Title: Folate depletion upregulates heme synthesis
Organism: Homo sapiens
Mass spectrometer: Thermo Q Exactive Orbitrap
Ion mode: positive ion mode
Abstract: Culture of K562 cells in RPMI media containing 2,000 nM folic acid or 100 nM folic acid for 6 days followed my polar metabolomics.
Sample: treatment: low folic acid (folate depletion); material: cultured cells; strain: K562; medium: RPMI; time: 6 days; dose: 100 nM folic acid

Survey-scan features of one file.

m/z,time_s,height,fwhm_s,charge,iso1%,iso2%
124.087,13,4.6e5,44,-,-,-
130.159,18,1.1e6,11,-,-,-
139.123,28,1.2e6,23,-,-,-
118.086,37,1.5e6,27,-,-,-
167.155,37,3.0e5,64,-,-,-
119.086,49,1.2e5,24,-,-,-
139.123,51,1.0e6,11,-,-,-
139.123,60,9.2e5,12,-,-,-
193.170,82,1.0e5,60,-,-,-
139.123,84,8.8e5,11,-,-,-
211.181,93,2.3e5,44,-,-,-
577.519,95,1.4e6,9,-,-,-
930.426,95,1.3e6,6,-,-,-
887.563,95,1.2e6,9,-,-,-
902.575,95,8.7e5,9,-,-,-
884.543,95,7.6e5,9,-,-,-
812.546,95,5.5e5,9,-,-,-
840.571,95,5.5e5,13,-,-,-
790.571,97,1.4e6,15,-,-,-
625.519,97,1.3e6,9,1,31,-
902.394,97,1.1e6,11,-,-,-
603.535,97,6.6e5,11,-,-,-
818.569,97,4.1e5,11,-,-,-
89.842,99,1.5e6,13,-,-,-
860.616,99,1.5e6,13,1,82,-
840.646,99,1.4e6,13,1,51,-
742.537,99,1.4e6,13,1,42,-
820.620,99,1.3e6,11,1,48,24
770.567,99,1.3e6,15,1,49,-
86.952,99,1.3e6,13,-,-,-
742.574,99,1.3e6,13,1,39,-
796.582,99,1.3e6,13,1,71,-
740.522,99,1.3e6,15,1,40,-
279.159,99,1.2e6,13,-,-,-
858.598,99,1.2e6,13,1,55,-
854.569,99,1.2e6,15,1,74,-
791.578,99,1.1e6,9,-,-,-
774.543,99,1.1e6,11,-,-,-
84.732,99,1.1e6,13,-,-,-
87.510,99,9.8e5,15,-,-,-
